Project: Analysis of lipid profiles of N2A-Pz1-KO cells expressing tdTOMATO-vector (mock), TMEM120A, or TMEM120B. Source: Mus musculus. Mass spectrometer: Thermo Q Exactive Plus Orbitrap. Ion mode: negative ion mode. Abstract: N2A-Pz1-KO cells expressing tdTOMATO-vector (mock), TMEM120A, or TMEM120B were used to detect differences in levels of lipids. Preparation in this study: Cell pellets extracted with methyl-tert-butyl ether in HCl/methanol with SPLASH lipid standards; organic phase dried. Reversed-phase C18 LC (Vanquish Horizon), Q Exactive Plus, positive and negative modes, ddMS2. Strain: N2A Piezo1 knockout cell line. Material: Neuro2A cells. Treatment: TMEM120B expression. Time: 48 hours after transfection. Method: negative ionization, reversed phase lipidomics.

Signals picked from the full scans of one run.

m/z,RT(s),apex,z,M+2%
218.0312,1341,1.2e5,-,-
219.0276,1341,1.0e5,-,-
842.5958,1341,5.5e4,1,-
788.5474,1342,3.7e5,1,-
872.6424,1342,1.3e5,-,-
484.2708,1342,8.2e4,-,-
836.5494,1342,7.3e4,-,-
816.5785,1342,8.6e4,1,-
834.5310,1342,7.2e4,1,-
217.0348,1342,6.6e4,-,-
786.5318,1342,6.4e4,1,-
814.5630,1342,5.1e4,1,-
482.7564,1343,1.0e5,-,-
483.2631,1343,1.2e5,2,-
760.5165,1343,8.6e4,1,-
790.5540,1343,4.8e4,1,-
470.2547,1344,1.8e5,-,-
457.2470,1344,5.6e4,2,-
482.2547,1344,1.9e5,-,-
471.2629,1345,1.4e5,2,-
484.7722,1345,5.2e4,-,-
818.3106,1346,9.8e4,1,-
220.9960,1347,1.0e5,-,-
470.7564,1347,9.8e4,-,-
202.9876,1351,1.1e5,-,-
202.9875,1354,1.6e5,-,-
202.0264,1355,3.4e5,1,-
359.0147,1358,2.0e5,-,-
523.0208,1358,4.6e4,-,-
234.9759,1359,2.4e5,-,-
441.0179,1360,7.0e4,1,-
532.9813,1361,5.6e4,-,-
202.9875,1361,2.3e5,-,-
614.9851,1362,5.0e4,-,-
232.0140,1363,6.7e4,-,-
235.9737,1363,1.4e5,-,-
258.9871,1363,5.4e4,-,-
375.9956,1366,7.2e4,-,-
218.9990,1368,1.1e5,-,-
242.9665,1372,7.6e4,-,-
202.0263,1374,1.6e5,-,-
221.0247,1375,1.0e5,-,-
203.0232,1380,1.5e5,-,-
235.9737,1381,9.9e4,-,-
202.0267,1382,1.4e5,-,-
203.0232,1383,1.4e5,-,-
235.9737,1386,9.3e4,-,-
218.9722,1387,6.4e4,-,-
218.9990,1389,7.0e4,-,-
203.0232,1391,1.4e5,-,-
226.0169,1392,1.0e5,-,-
203.0231,1400,1.4e5,-,-
234.9758,1401,1.4e5,-,-
220.9686,1401,6.7e4,-,-
234.9758,1404,1.3e5,-,-
203.0232,1406,1.4e5,-,-
234.9758,1406,1.3e5,-,-
234.9758,1409,1.3e5,-,-
234.9758,1412,1.2e5,-,-
203.0232,1414,1.4e5,-,-
226.0169,1416,1.1e5,-,-
234.9758,1416,1.2e5,-,-
218.9990,1419,6.3e4,-,-
234.9758,1421,1.1e5,-,-
203.0231,1423,1.3e5,-,-
240.9834,1424,7.4e4,-,-
234.9758,1425,1.2e5,-,-
203.0231,1427,1.4e5,-,-
218.9990,1428,5.8e4,-,-
234.9758,1429,1.2e5,-,-
240.9834,1430,7.9e4,-,-
226.0169,1430,1.1e5,-,-
218.9990,1430,6.8e4,-,-
234.9758,1432,1.2e5,-,-
202.0264,1434,1.2e5,-,-
234.9758,1436,1.1e5,-,-
240.9833,1436,7.0e4,-,-
218.9990,1437,6.2e4,-,-
234.9758,1439,1.2e5,-,-
